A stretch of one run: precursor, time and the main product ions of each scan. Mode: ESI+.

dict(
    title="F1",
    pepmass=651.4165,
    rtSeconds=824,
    m_z=np.array([207.0218,210.9936,249.0446,394.0392,394.3667,395.0576,410.3030,463.2386,464.2775,477.3109,483.3465,491.1865,492.2693,505.2665,506.2749,507.2310,519.2688,589.2469,595.3502,614.8042,617.3031,635.3043]),
    relInt=np.array([3,6,5,3,3,43,3,41,12,4,4,4,7,100,19,4,5,3,3,3,3,3])
)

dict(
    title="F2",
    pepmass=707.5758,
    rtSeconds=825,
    m_z=np.array([249.0620,433.0971,451.0905,452.2289,453.1211,505.3188,506.2967,519.2374,520.2422,521.2606,607.3733,647.3071,663.3948,669.3786,670.3693,671.3450,688.3827,691.4098,693.1187,693.2896,694.1802,705.4437]),
    relInt=np.array([15,8,13,12,16,60,16,43,18,15,11,16,65,10,13,9,17,16,10,10,10,100])
)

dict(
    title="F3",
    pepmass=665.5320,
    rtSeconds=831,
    m_z=np.array([199.0757,211.0237,212.0227,213.0910,227.0606,249.0306,280.9282,309.2614,339.3032,408.1513,409.1388,410.0808,410.2320,411.0645,476.1847,477.2454,478.2635,483.3450,491.2593,492.2101,505.3043,506.2106]),
    relInt=np.array([4,12,6,7,12,6,3,3,3,8,46,16,4,3,3,52,16,3,27,3,100,25])
)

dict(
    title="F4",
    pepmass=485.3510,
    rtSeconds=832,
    m_z=np.array([165.2154,188.9775,197.1010,227.0845,229.0215,232.1476,255.1614,256.1835,349.0220,412.9908,423.3655,425.3655,449.2724,450.3114,454.1160,465.0859,466.1764,466.3708,467.2471,468.2940,469.1731,483.2720]),
    relInt=np.array([15,18,46,52,21,10,100,31,12,9,8,19,15,17,11,19,16,11,24,19,8,13])
)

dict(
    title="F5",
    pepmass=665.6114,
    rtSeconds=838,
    m_z=np.array([211.0194,249.0814,283.2129,409.0734,410.0647,477.2411,478.2762,491.2789,504.3517,505.2945,506.2712,507.3816,519.2855,551.2590,591.2660,607.3046,608.3162,629.3394,631.3291,646.6594,647.3518,663.3674]),
    relInt=np.array([11,8,7,44,11,55,13,32,16,100,25,8,8,7,8,10,21,14,15,8,11,8])
)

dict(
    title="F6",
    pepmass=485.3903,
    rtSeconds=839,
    m_z=np.array([171.0766,188.8984,189.0589,227.1026,228.0821,239.2740,255.1873,299.0218,308.2723,314.0236,329.0981,357.1233,426.1700,439.2692,443.1906,445.0844,450.3856,466.1396,466.4072,467.3623,468.3728,483.2511]),
    relInt=np.array([16,8,5,100,23,6,12,5,11,5,6,8,9,7,14,6,8,17,9,9,6,8])
)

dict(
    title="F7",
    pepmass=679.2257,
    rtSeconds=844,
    m_z=np.array([197.0214,212.9900,213.1803,227.0660,235.1359,249.0829,279.0778,421.0781,423.1492,424.1295,435.1257,449.3154,491.2503,492.3148,501.1785,503.2873,504.0861,505.2856,506.2520,506.4307,506.6602,507.2084]),
    relInt=np.array([3,7,5,13,6,7,3,3,57,5,5,6,80,24,2,3,2,100,15,4,3,4])
)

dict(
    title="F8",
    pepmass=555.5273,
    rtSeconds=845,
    m_z=np.array([182.8344,237.1594,243.0619,270.2866,283.2937,287.0530,298.3246,311.2198,321.2095,371.1426,423.3031,479.1828,512.3198,519.1517,520.4496,521.4532,533.0541,536.2553,537.3540,537.7484,538.3752,539.2158]),
    relInt=np.array([17,18,19,18,21,23,30,28,17,20,18,23,21,27,100,58,17,32,32,26,34,29])
)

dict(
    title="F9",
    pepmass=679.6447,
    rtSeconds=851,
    m_z=np.array([213.0936,227.1008,249.0438,423.1072,423.2427,424.1578,489.3672,490.3426,491.2733,492.2454,492.4375,493.2513,504.3638,505.2710,506.2721,605.3743,644.2953,660.3076,661.1297,661.4571,668.7410,677.4350]),
    relInt=np.array([8,14,8,56,9,16,6,8,80,13,8,8,6,100,18,6,5,5,6,6,5,10])
)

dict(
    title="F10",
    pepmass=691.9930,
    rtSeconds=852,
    m_z=np.array([209.0388,211.0634,227.1039,249.0550,397.1614,398.1468,415.1478,416.1898,437.1573,438.1386,483.2990,484.3314,503.2958,504.2636,505.2938,506.2915,571.3615,654.3906,655.4639,672.0901,672.3457]),
    relInt=np.array([3,13,11,11,4,2,3,3,30,3,3,3,6,2,100,10,2,4,2,6,3])
)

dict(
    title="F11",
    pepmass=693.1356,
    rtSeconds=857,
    m_z=np.array([211.0989,227.0241,249.0246,250.0474,437.1775,438.1147,456.3030,503.2379,505.2436,506.3671,506.9603,655.4950]),
    relInt=np.array([9,11,9,2,38,7,2,5,100,22,3,2])
)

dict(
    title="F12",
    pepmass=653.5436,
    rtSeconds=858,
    m_z=np.array([227.0757,228.0676,245.0987,283.2495,313.0520,353.1996,355.1173,379.2361,380.2104,397.1516,398.1273,465.2430,465.4145,466.3335,483.3312,535.4178,536.3202,593.3159,594.3399,617.3242,635.4023,636.3853]),
    relInt=np.array([30,6,9,5,5,6,19,17,10,100,14,11,6,7,16,9,8,24,8,6,5,7])
)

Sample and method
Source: Fungi
Mass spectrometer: amaZon X
Preparation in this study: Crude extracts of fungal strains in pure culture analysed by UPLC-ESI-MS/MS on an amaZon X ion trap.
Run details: setting: root endosphere isolate; material: crude extract of pure fungal culture; method: UPLC-ESI-MS/MS, amaZon X
Dataset: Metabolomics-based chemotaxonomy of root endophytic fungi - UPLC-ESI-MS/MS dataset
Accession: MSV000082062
